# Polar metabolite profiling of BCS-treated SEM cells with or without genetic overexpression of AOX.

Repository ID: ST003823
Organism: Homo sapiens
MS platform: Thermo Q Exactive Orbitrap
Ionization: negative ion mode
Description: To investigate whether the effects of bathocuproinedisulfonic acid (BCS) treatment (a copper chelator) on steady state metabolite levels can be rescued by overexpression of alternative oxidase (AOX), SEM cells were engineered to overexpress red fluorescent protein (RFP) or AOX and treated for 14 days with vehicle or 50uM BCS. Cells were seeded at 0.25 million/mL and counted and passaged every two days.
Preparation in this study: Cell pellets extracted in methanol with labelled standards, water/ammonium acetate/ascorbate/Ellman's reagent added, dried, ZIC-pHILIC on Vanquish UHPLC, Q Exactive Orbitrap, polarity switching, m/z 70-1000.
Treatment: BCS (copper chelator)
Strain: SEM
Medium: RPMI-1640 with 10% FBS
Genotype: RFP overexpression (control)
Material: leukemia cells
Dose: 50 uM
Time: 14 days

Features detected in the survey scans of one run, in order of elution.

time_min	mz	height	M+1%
7.31	355.001	7.1e4	-
7.34	98.025	1.4e5	-
7.34	131.035	1.3e5	-
7.34	197.996	1.3e5	-
7.34	182.999	9.6e4	-
7.34	159.066	8.5e4	-
7.34	112.012	7.2e4	-
7.34	141.019	6.8e4	-
7.34	84.009	6.1e4	-
7.34	191.091	6.0e4	-
7.36	265.056	2.4e5	11
7.36	379.978	2.4e5	-
7.36	477.068	6.5e4	-
7.38	330.047	1.7e5	-
7.38	302.052	1.3e5	-
7.38	375.038	8.5e4	-
7.39	260.993	1.2e6	16
7.39	380.986	1.1e6	-
7.39	120.070	1.1e6	-
7.39	275.013	9.1e5	9
7.39	362.993	9.0e5	11
7.39	586.993	8.2e5	44
7.39	276.987	7.8e5	-
7.39	350.976	7.0e5	17
7.39	365.994	7.0e5	-
7.39	274.000	6.9e5	-
7.39	408.047	5.7e5	-
7.39	426.937	5.1e5	14
7.39	124.023	5.0e5	-
7.39	151.061	4.9e5	-
7.39	275.979	4.8e5	-
7.39	303.975	4.5e5	-
7.39	122.991	4.4e5	-
7.39	87.045	4.2e5	-
7.39	166.054	3.8e5	-
7.39	273.976	3.6e5	-
7.39	157.087	3.0e5	-
7.39	199.991	2.8e5	-
7.39	151.994	2.8e5	-
7.39	416.947	2.7e5	-
7.39	228.013	2.7e5	-
7.39	110.991	2.5e5	-
7.39	261.980	2.5e5	-
7.39	321.985	2.4e5	-
7.39	223.028	2.4e5	-
7.39	168.984	2.2e5	-
7.39	371.067	2.1e5	-
7.39	138.016	2.1e5	-
7.39	123.009	2.0e5	-
7.39	395.174	1.9e5	-
7.39	460.078	1.9e5	-
7.39	135.971	1.7e5	-
7.39	277.144	1.7e5	-
7.39	185.155	1.5e5	-
7.39	418.044	1.5e5	-
7.39	304.068	1.5e5	-
7.39	137.024	1.3e5	-
7.39	100.004	1.3e5	-
7.39	157.051	1.2e5	-
7.39	159.030	1.1e5	-
7.39	90.028	9.5e4	-
7.41	171.030	6.2e5	-
7.41	608.974	7.8e4	-
7.41	287.058	5.9e4	-
7.44	461.074	6.4e5	18
7.44	127.999	4.0e5	-
7.44	479.085	2.9e5	25
7.44	74.991	1.9e5	-
7.44	321.046	1.8e5	22
7.44	303.035	1.2e5	-
7.44	198.986	1.1e5	-
7.44	487.094	1.1e5	-
7.44	259.046	1.1e5	-
7.44	375.075	7.1e4	-
7.44	191.028	6.7e4	-
7.46	80.965	7.4e5	-
7.46	123.015	5.6e5	-
7.46	229.986	3.2e5	-
7.46	347.026	2.2e5	20
7.46	170.008	1.8e5	-
7.46	177.040	1.1e5	-
7.46	219.032	9.7e4	-
7.46	134.046	8.3e4	-
7.46	304.036	7.7e4	-
7.46	199.098	7.5e4	-
7.46	130.087	6.9e4	-
7.46	139.005	6.4e4	-
7.48	323.043	1.1e5	-
7.49	163.062	1.3e5	-
7.49	350.020	9.1e4	-
7.49	150.002	8.8e4	-
7.49	213.186	8.2e4	-
7.49	469.084	8.1e4	-
7.49	191.010	8.0e4	-
7.49	201.981	7.8e4	-
7.49	93.019	7.4e4	-
7.49	143.035	6.6e4	-
7.49	98.967	6.1e4	-
7.51	476.085	1.3e5	-
7.51	75.009	9.4e5	-
